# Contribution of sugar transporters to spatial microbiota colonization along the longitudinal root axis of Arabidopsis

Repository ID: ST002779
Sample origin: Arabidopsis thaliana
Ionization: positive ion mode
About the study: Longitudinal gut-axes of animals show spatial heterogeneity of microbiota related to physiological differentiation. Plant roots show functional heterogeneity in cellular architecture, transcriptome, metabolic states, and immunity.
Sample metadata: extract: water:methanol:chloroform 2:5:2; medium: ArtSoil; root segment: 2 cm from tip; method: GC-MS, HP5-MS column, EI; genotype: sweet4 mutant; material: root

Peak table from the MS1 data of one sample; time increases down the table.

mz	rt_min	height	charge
139.1	23.92	5.4e3	-
200.1	23.92	5.3e3	-
181.1	23.92	5.1e3	-
216.2	23.92	4.8e3	-
395.4	23.92	4.7e3	-
196.1	23.92	4.3e3	-
178.1	23.92	3.8e3	-
342.1	23.92	3.5e3	-
186.1	23.92	3.4e3	-
176.0	23.92	3.3e3	-
345.2	23.92	3.3e3	-
328.1	23.92	3.1e3	-
70.0	23.92	2.9e3	-
485.4	23.92	2.7e3	-
168.1	23.92	2.3e3	-
194.0	23.92	2.3e3	-
242.1	23.92	2.2e3	-
251.0	23.92	2.1e3	-
297.1	23.92	2.1e3	-
215.2	23.93	1.5e4	-
117.1	23.93	1.3e4	-
189.1	23.93	1.3e4	1
134.1	23.93	1.1e4	-
171.1	23.93	9.3e3	-
108.1	23.93	9.1e3	-
158.1	23.93	8.7e3	-
162.1	23.93	8.6e3	-
261.2	23.93	8.2e3	1
245.2	23.93	8.2e3	1
214.1	23.93	7.8e3	-
273.2	23.93	7.0e3	-
302.3	23.93	6.8e3	-
228.2	23.93	6.5e3	-
274.2	23.93	6.5e3	-
169.1	23.93	6.1e3	-
204.1	23.93	5.5e3	-
288.3	23.93	5.4e3	-
156.1	23.93	5.3e3	-
235.2	23.93	5.3e3	-
231.1	23.93	5.1e3	-
92.1	23.93	4.9e3	-
195.1	23.93	4.8e3	-
116.0	23.93	4.5e3	-
141.1	23.93	4.5e3	-
172.1	23.93	4.5e3	-
101.0	23.93	4.4e3	-
367.3	23.93	4.2e3	-
80.1	23.93	4.2e3	-
182.1	23.93	3.6e3	-
142.1	23.93	3.5e3	-
484.4	23.93	3.1e3	-
250.1	23.93	2.9e3	-
353.3	23.93	2.9e3	-
188.1	23.93	2.9e3	-
248.2	23.93	2.8e3	-
289.2	23.93	2.8e3	-
339.2	23.93	2.8e3	-
284.2	23.93	2.5e3	-
243.1	23.93	2.5e3	-
315.1	23.93	2.4e3	-
232.1	23.93	2.3e3	-
138.1	23.93	2.3e3	-
198.0	23.93	2.2e3	-
259.2	23.93	8.8e3	1
354.3	23.93	7.8e3	-
179.1	23.93	5.1e3	-
202.1	23.93	3.4e3	-
98.1	23.93	2.9e3	-
84.1	23.93	2.5e3	-
222.1	23.93	2.3e3	-
61.0	23.93	2.2e3	-
225.1	23.93	1.9e3	-
370.3	23.93	1.8e3	-
386.2	24.04	2.1e3	-
97.0	24.24	2.8e3	-
441.3	24.30	2.1e3	1
295.0	24.36	1.9e3	-
369.1	24.67	2.8e3	-
297.0	24.67	1.8e3	-
221.1	24.67	1.7e4	1
415.0	24.67	2.5e3	-
504.1	24.67	2.2e3	-
324.9	24.67	2.0e3	-
355.1	24.68	1.6e4	1
429.1	24.68	1.0e4	1
503.1	24.68	3.9e3	-
295.1	24.68	5.6e3	1
361.1	24.68	2.8e3	-
400.9	24.68	1.9e3	1
204.1	24.76	4.8e3	-
361.1	24.77	2.8e3	-
156.0	24.78	2.0e3	-
219.0	24.94	2.7e3	-
85.1	24.95	2.2e3	-
236.0	24.95	2.1e3	-
179.0	24.95	2.6e3	-
97.0	25.01	2.6e3	-
145.0	25.48	2.2e3	-
385.3	25.48	2.2e3	-
97.0	25.48	2.7e3	-
129.1	25.49	6.6e3	-
156.0	25.50	1.9e3	-
156.0	25.57	1.9e3	-
503.1	25.83	2.7e3	-
223.0	25.83	2.4e3	1
221.1	25.84	1.2e4	-
356.1	25.84	4.4e3	-
295.1	25.84	4.2e3	-
369.1	25.84	2.3e3	-
355.1	25.85	1.1e4	-
429.1	25.85	8.5e3	1
222.0	25.85	2.8e3	-
357.0	25.85	2.9e3	1
405.1	25.89	1.8e3	-
316.2	25.93	7.6e3	-
175.1	25.95	3.4e3	-
165.0	26.07	2.1e3	-
156.0	26.15	1.9e3	-
97.0	26.47	2.1e3	-
183.1	26.69	2.4e3	-
